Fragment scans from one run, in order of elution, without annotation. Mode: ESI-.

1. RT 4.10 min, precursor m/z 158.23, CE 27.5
{"peak_list": {"157.18": 2573, "158.12": 10000}}

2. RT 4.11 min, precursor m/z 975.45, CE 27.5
{"peak_list": {"487.26": 10000, "567.21": 3511}}

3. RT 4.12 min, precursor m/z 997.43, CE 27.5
{"peak_list": {"509.33": 2563, "571.27": 277, "589.25": 10000, "590.35": 377}}

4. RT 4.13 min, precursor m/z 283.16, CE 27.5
{"peak_list": {"221.17": 10000, "222.17": 1030, "265.20": 6494, "266.16": 789}}

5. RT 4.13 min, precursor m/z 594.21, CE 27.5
{"peak_list": {"496.29": 5688, "497.41": 1531, "514.30": 3501, "515.30": 1010, "528.27": 289, "576.22": 10000, "577.24": 2489}}

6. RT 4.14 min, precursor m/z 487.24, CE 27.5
{"peak_list": {"295.32": 2642, "323.28": 2874, "324.29": 6475, "357.29": 4727, "394.24": 3577, "412.39": 4695, "415.09": 2092, "440.24": 2338, "443.21": 5322, "444.30": 8018, "468.48": 3367, "469.21": 10000, "470.29": 5908, "478.19": 3123}}

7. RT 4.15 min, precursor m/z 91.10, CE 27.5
{"peak_list": {"58.95": 482, "70.96": 595, "88.98": 422, "90.94": 10000}}

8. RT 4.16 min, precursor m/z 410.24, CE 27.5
{"peak_list": {"128.00": 1576, "281.23": 8906, "282.33": 1409, "305.22": 663, "365.41": 239, "366.19": 1157, "367.18": 322, "391.43": 927, "392.16": 10000, "393.21": 2307}}

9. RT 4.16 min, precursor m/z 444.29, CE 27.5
{"peak_list": {"128.05": 3872, "145.99": 3413, "271.17": 1962, "314.31": 1787, "315.27": 5889, "316.23": 1082, "354.32": 641, "382.26": 695, "385.13": 359, "399.60": 448, "400.26": 5879, "401.38": 1312, "426.15": 10000, "427.15": 2345}}

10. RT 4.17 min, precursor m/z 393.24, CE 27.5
{"peak_list": {"313.26": 10000, "314.27": 1696}}

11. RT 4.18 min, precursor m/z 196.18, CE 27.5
{"peak_list": {"96.89": 10000, "98.91": 398, "139.18": 277, "152.25": 627, "153.13": 692, "164.94": 1555, "176.83": 315, "178.16": 444, "179.02": 992, "179.99": 463, "181.13": 219, "181.94": 256}}

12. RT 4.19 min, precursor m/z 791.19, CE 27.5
{"peak_list": {"756.95": 271, "766.68": 10000, "770.83": 645, "775.44": 235, "776.49": 2795, "777.14": 1165}}

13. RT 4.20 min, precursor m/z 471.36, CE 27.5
{"peak_list": {"339.36": 1041, "352.27": 4358, "353.38": 930, "356.25": 2930, "357.27": 870, "396.26": 10000, "397.33": 2281, "409.36": 4661, "410.42": 1156, "414.24": 1067, "427.35": 5259, "428.39": 1182, "453.30": 4539, "454.35": 989}}

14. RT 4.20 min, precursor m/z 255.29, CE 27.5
{"peak_list": {"155.14": 997, "163.20": 1071, "172.98": 1617, "183.00": 1407, "184.20": 779, "193.10": 2083, "210.50": 6191, "212.33": 745, "215.93": 791, "226.72": 2551, "236.10": 1160, "237.05": 8999, "240.09": 1301, "255.30": 10000}}

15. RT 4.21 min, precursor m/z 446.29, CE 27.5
{"peak_list": {"128.06": 2188, "146.08": 848, "273.24": 1992, "274.16": 341, "316.41": 339, "317.16": 1001, "384.38": 406, "401.22": 633, "402.29": 5498, "403.35": 1301, "407.13": 272, "427.24": 649, "428.21": 10000, "429.32": 2241}}

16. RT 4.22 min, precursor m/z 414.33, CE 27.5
{"peak_list": {"277.23": 751, "321.32": 1682, "334.17": 587, "337.96": 1829, "339.27": 6621, "340.25": 2240, "352.23": 7759, "353.31": 1364, "355.01": 3015, "357.30": 1256, "370.27": 4199, "371.39": 1055, "396.27": 10000, "397.23": 2559}}

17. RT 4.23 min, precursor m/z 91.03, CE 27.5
{"peak_list": {"58.93": 353, "70.86": 877, "88.83": 224, "90.93": 10000}}

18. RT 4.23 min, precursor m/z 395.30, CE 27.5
{"peak_list": {"290.99": 2205, "307.29": 2186, "309.38": 4126, "312.65": 2076, "324.30": 1654, "332.25": 2620, "333.10": 2194, "350.32": 10000, "351.19": 4343, "351.96": 3506, "375.17": 3457, "376.12": 6548, "377.04": 2939, "378.09": 4758}}

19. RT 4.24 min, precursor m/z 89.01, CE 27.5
{"peak_list": {"88.89": 10000}}

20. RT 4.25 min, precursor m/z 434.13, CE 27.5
{"peak_list": {"390.20": 10000, "391.23": 253, "416.19": 211}}

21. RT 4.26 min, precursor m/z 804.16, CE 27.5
{"peak_list": {"763.35": 4094, "763.95": 2377, "767.67": 1592, "773.35": 5752, "774.11": 1719, "779.04": 5244, "779.76": 5625, "783.31": 6460, "784.10": 2057, "788.06": 2949, "789.06": 10000, "789.70": 9214, "793.98": 6138, "794.69": 2585}}

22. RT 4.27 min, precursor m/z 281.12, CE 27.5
{"peak_list": {"236.91": 213, "263.16": 10000}}

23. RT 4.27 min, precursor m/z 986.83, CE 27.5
{"peak_list": {"832.39": 986, "940.37": 1093, "941.01": 1606, "949.45": 3457, "950.06": 2927, "950.68": 1411, "955.78": 1886, "956.72": 1553, "962.70": 2437, "963.76": 802, "964.74": 10000, "965.63": 1240, "971.50": 4897, "972.16": 6660}}

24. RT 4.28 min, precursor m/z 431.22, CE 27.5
{"peak_list": {"159.90": 10000, "160.95": 2186, "162.06": 569, "244.13": 851, "288.10": 1158, "301.15": 712, "304.14": 2773, "305.14": 649, "370.40": 509, "386.05": 786, "387.09": 1188, "412.17": 1357, "413.15": 673, "414.03": 1418}}

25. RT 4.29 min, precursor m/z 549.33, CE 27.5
{"peak_list": {"233.20": 288, "305.16": 233, "377.38": 242, "386.21": 616, "415.44": 274, "463.38": 10000, "464.43": 1779, "475.46": 347, "487.36": 7427, "488.47": 1865, "506.20": 626, "530.36": 372, "531.43": 5625, "532.50": 1853}}

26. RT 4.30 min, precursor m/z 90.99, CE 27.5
{"peak_list": {"58.90": 686, "70.93": 472, "89.04": 299, "90.92": 10000}}

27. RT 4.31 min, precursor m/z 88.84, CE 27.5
{"peak_list": {"88.94": 10000}}

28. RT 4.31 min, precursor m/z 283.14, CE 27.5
{"peak_list": {"239.01": 10000, "264.05": 926, "265.08": 367}}

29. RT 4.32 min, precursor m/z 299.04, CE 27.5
{"peak_list": {"113.14": 729, "131.11": 795, "185.15": 706, "211.25": 486, "224.15": 10000, "225.18": 829, "237.15": 2333, "253.95": 622, "255.15": 3171, "256.35": 502, "281.13": 2043, "282.08": 565, "283.19": 626, "284.13": 687}}

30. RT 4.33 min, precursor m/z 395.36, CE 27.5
{"peak_list": {"149.02": 2654, "153.85": 3062, "199.96": 3599, "274.94": 2393, "297.25": 2427, "303.14": 2781, "324.02": 3625, "334.69": 2417, "336.33": 3396, "350.08": 2534, "351.09": 10000, "375.83": 4873, "377.09": 7183, "378.34": 3586}}

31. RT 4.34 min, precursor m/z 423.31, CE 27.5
{"peak_list": {"154.01": 10000, "307.12": 1705, "335.35": 1204, "336.10": 2651, "342.29": 1133, "350.18": 1918, "360.26": 2180, "378.14": 8799, "378.91": 7314, "380.04": 4268, "395.15": 1600, "404.42": 6162, "405.26": 7192, "406.19": 1786}}

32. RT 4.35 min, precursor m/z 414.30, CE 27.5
{"peak_list": {"321.31": 988, "338.06": 2065, "339.21": 4407, "340.26": 826, "352.31": 3911, "353.32": 801, "355.06": 3569, "356.12": 790, "357.41": 703, "370.33": 3757, "371.52": 738, "395.18": 1091, "396.31": 10000, "397.23": 2737}}

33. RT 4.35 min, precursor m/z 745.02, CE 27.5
{"peak_list": {"697.12": 250, "699.81": 311, "703.73": 448, "709.52": 331, "732.79": 206, "735.12": 10000}}

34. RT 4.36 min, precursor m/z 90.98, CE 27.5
{"peak_list": {"58.91": 645, "70.98": 748, "75.03": 51, "88.98": 413, "90.90": 10000}}

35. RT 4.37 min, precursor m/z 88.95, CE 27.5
{"peak_list": {"70.88": 68, "88.89": 10000}}

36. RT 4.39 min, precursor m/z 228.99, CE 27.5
{"peak_list": {"111.10": 10000, "154.98": 901, "167.20": 505, "184.31": 218, "185.03": 710, "188.84": 1541, "211.06": 271}}

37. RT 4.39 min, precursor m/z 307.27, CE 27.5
{"peak_list": {"233.23": 497, "245.28": 359, "257.21": 532, "259.15": 10000, "260.22": 1973, "261.15": 9321, "262.17": 2301, "263.08": 867, "278.97": 707, "289.21": 773}}

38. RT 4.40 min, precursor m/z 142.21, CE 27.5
{"peak_list": {"70.97": 138, "97.00": 304, "98.79": 161, "100.88": 60, "112.97": 171, "123.13": 80, "125.14": 186, "127.06": 387, "133.06": 340, "142.13": 10000}}

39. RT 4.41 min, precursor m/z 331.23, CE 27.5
{"peak_list": {"161.92": 4358, "163.03": 465, "189.15": 793, "199.14": 227, "243.27": 3574, "244.21": 427, "253.28": 429, "269.13": 7007, "270.22": 1101, "287.17": 10000, "288.28": 2119, "313.16": 3608, "314.25": 394}}

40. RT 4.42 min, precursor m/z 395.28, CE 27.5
{"peak_list": {"197.28": 2234, "288.90": 1575, "295.24": 1554, "306.29": 1566, "350.16": 10000, "351.01": 5376, "351.93": 1931, "359.07": 2507, "362.06": 4226, "363.08": 1573, "372.58": 2515, "373.86": 1725, "376.20": 1499, "377.23": 3833}}

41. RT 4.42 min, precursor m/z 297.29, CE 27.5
{"peak_list": {"235.21": 10000, "236.25": 1510, "253.21": 345, "278.48": 786, "279.20": 5522, "280.26": 1138, "281.06": 453}}

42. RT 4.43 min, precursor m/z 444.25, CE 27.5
{"peak_list": {"128.05": 3267, "146.00": 5908, "224.94": 1947, "271.20": 1666, "314.31": 3213, "315.16": 7100, "316.25": 839, "382.29": 759, "385.03": 989, "399.12": 844, "400.30": 8770, "401.44": 2729, "426.27": 10000, "427.29": 3154}}

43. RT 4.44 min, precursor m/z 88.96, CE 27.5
{"peak_list": {"88.89": 10000}}

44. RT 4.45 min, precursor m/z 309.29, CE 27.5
{"peak_list": {"247.14": 10000, "248.19": 1676, "265.18": 367, "291.19": 5571, "292.18": 955}}

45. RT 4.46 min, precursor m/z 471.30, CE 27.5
{"peak_list": {"154.00": 1871, "331.95": 1426, "341.21": 4270, "394.58": 1473, "408.39": 1678, "409.38": 1899, "426.29": 10000, "427.27": 3108, "428.21": 3994, "438.24": 1370, "439.53": 3110, "452.28": 7837, "453.23": 8867, "471.33": 2219}}

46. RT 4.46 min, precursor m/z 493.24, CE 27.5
{"peak_list": {"315.25": 420, "331.26": 549, "349.20": 456, "363.35": 910, "373.48": 3455, "374.34": 998, "419.00": 430, "430.04": 677, "431.23": 686, "448.10": 999, "449.19": 1948, "474.73": 3457, "475.37": 10000, "476.18": 4600}}

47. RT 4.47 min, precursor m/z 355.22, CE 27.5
{"peak_list": {"161.96": 1595, "193.07": 686, "237.11": 251, "311.17": 10000, "312.11": 480}}

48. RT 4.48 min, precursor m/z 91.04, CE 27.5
{"peak_list": {"58.95": 540, "71.03": 803, "89.07": 358, "90.92": 10000}}

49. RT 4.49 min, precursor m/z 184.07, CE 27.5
{"peak_list": {"56.91": 920, "68.95": 856, "88.87": 4053, "101.27": 895, "108.90": 742, "138.92": 10000, "140.15": 661, "140.99": 1959, "145.07": 691, "152.99": 2147, "156.22": 1199, "165.12": 4819, "166.03": 1415, "166.94": 737}}

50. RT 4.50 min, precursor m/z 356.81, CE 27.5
{"peak_list": {"134.87": 868, "141.95": 2563, "163.95": 891, "190.97": 2642, "254.99": 1469, "277.10": 1448, "294.98": 7231, "297.38": 1438, "311.41": 2247, "312.34": 10000, "313.15": 3879, "335.28": 881, "338.10": 2183, "339.27": 6978}}

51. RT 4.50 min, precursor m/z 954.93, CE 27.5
{"peak_list": {"920.89": 300, "928.65": 1246, "929.37": 261, "931.44": 605, "933.25": 232, "934.20": 1300, "936.49": 773, "937.54": 10000, "938.38": 314, "940.37": 627}}

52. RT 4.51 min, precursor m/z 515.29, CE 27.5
{"peak_list": {"393.35": 307, "411.32": 2644, "412.36": 650, "497.20": 10000, "498.25": 2620}}

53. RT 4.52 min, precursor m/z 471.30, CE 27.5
{"peak_list": {"169.05": 342, "341.05": 743, "343.23": 663, "353.07": 503, "367.11": 387, "396.26": 585, "397.25": 594, "408.48": 579, "426.10": 1824, "427.11": 1495, "428.54": 386, "443.12": 727, "453.28": 10000, "454.20": 2942}}

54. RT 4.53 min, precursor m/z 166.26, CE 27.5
{"peak_list": {"96.77": 266, "121.03": 1310, "121.93": 844, "122.88": 8750, "134.19": 296, "136.37": 1898, "137.04": 3093, "138.65": 483, "148.80": 8999, "149.96": 794, "151.00": 1307, "151.91": 475, "157.11": 10000, "166.05": 5483}}

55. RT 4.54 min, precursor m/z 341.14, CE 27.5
{"peak_list": {"223.13": 10000, "241.25": 393, "267.22": 378, "297.10": 1562, "298.20": 1458, "323.15": 447}}

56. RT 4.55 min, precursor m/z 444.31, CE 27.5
{"peak_list": {"127.99": 3484, "146.07": 6289, "225.02": 1478, "271.31": 1241, "314.25": 4873, "315.28": 3152, "382.21": 1576, "385.06": 1301, "399.24": 1003, "400.22": 10000, "401.34": 2761, "425.56": 2683, "426.25": 9985, "427.23": 2202}}

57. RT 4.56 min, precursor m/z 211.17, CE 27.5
{"peak_list": {"153.94": 10000, "167.17": 5049}}

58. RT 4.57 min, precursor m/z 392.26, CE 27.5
{"peak_list": {"274.12": 3621, "275.12": 520, "292.24": 219, "318.10": 2230, "319.05": 227, "348.15": 10000, "349.25": 1694, "373.31": 275, "374.43": 239}}

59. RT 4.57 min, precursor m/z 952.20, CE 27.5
{"peak_list": {"889.10": 249, "929.37": 1038, "930.01": 10000, "930.94": 1272, "933.42": 250, "934.96": 338, "935.74": 297, "936.88": 287}}

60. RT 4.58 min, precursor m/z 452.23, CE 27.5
{"peak_list": {"153.99": 10000, "297.06": 3474, "433.42": 461, "434.27": 212}}

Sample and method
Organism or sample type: Rattus norvegicus
Instrument: Thermo Q Exactive Orbitrap
Preparation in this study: Brain hemisphere flash frozen in liquid nitrogen; reversed phase ACE Excel 2 C18-PFP column (100 x 2.1 mm, 2 um); Thermo Q Exactive Orbitrap, positive and negative modes.
Material: brain tissue
Method: negative mode, reversed phase C18-PFP
Sample: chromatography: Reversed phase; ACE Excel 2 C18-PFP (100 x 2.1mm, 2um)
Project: Cocaine administration and withdrawal
Accession: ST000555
